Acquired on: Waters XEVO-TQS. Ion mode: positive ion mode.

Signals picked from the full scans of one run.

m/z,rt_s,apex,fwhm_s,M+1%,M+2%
684.258,196,6.6e7,16,-,-
684.322,196,6.1e7,16,-,-
684.579,196,5.5e7,16,-,-
684.899,196,5.2e7,16,-,-
686.115,196,4.6e7,14,-,-
609.945,196,4.6e7,14,-,-
685.155,196,4.6e7,17,-,-
685.283,196,4.5e7,15,-,-
609.817,196,4.4e7,15,-,-
685.923,196,4.3e7,15,-,-
609.753,196,4.2e7,15,-,-
685.475,196,4.2e7,16,-,-
609.689,196,4.1e7,15,-,-
610.137,196,4.1e7,15,-,-
685.667,196,4.0e7,16,-,-
610.201,196,4.0e7,15,-,-
686.179,196,3.8e7,15,-,-
610.329,196,3.3e7,16,-,-
610.393,196,3.1e7,16,-,-
609.497,196,3.1e7,15,-,-
611.097,196,2.9e7,14,-,-
610.841,196,2.8e7,16,-,-
686.435,196,2.7e7,15,-,-
514.442,197,1.3e8,380,-,-
609.881,197,4.3e7,15,-,-
610.009,197,4.3e7,15,-,-
610.969,197,2.7e7,15,-,-
140.009,235,8.2e7,106,-,-
180.855,237,3.9e7,152,-,-
140.329,238,3.8e7,107,-,-
139.561,239,4.6e7,121,-,-
180.983,239,4.1e7,146,-,-
181.111,239,4.1e7,143,-,-
180.727,239,3.6e7,152,-,-
180.663,239,3.4e7,151,-,-
180.919,240,3.9e7,143,-,-
180.791,246,4.0e7,156,-,-
181.239,250,3.4e7,145,-,-
262.992,250,2.8e7,42,-,-
262.800,250,2.7e7,40,-,-
263.120,250,2.6e7,38,-,-
262.928,251,2.8e7,40,-,-
180.599,251,2.8e7,152,-,-
128.933,252,2.7e7,15,-,-
181.175,253,4.2e7,135,-,-
181.047,253,4.1e7,150,-,-
139.945,264,8.1e7,111,-,-
140.073,264,7.9e7,111,-,-
139.881,264,7.5e7,110,-,-
139.817,264,7.5e7,110,-,-
140.137,264,7.5e7,115,-,-
139.753,264,6.9e7,111,-,-
139.689,264,6.8e7,107,-,-
140.265,264,6.2e7,106,-,-
139.625,264,5.8e7,119,-,-
140.201,266,7.0e7,112,-,-
139.497,268,3.2e7,92,-,-
268.242,340,3.3e7,247,-,-
270.162,363,3.1e7,183,-,-
267.474,366,3.0e7,194,-,-
270.098,367,3.6e7,181,-,-
269.714,375,3.5e7,181,-,-
267.730,378,4.1e7,184,-,-
178.742,378,3.8e7,179,-,-
178.678,378,3.2e7,185,-,-
268.050,385,4.9e7,182,-,-
268.114,386,4.7e7,184,-,-
268.178,387,4.0e7,243,-,-
267.666,387,3.9e7,183,-,-
269.586,387,3.1e7,180,-,-
267.538,391,3.1e7,183,-,-
270.034,392,3.6e7,183,-,-
267.858,396,4.6e7,186,-,-
267.794,396,4.3e7,186,-,-
269.522,397,3.0e7,181,-,-
269.650,404,3.4e7,184,-,-
269.906,413,3.6e7,184,-,-
267.602,413,3.6e7,179,-,-
267.922,419,4.9e7,215,-,-
267.986,419,4.8e7,234,-,-
179.254,419,3.8e7,185,-,-
269.778,419,3.7e7,184,-,-
269.842,419,3.6e7,180,-,-
269.970,428,3.6e7,182,-,-
178.870,438,4.0e7,180,-,-
178.806,438,3.8e7,183,-,-
179.126,440,4.0e7,179,-,-
179.062,440,4.0e7,181,-,-
179.190,440,4.0e7,185,-,-
178.614,440,3.0e7,180,-,-
178.998,441,4.1e7,183,-,-
178.934,441,4.0e7,182,-,-
252.685,447,3.0e7,202,-,-
252.749,449,3.3e7,180,-,-
252.813,451,3.1e7,202,-,-
250.637,453,3.1e7,194,-,-
253.005,453,3.0e7,203,-,-
250.829,455,3.7e7,181,-,-
179.126,455,2.8e7,10,-,-
178.806,455,2.6e7,10,-,-
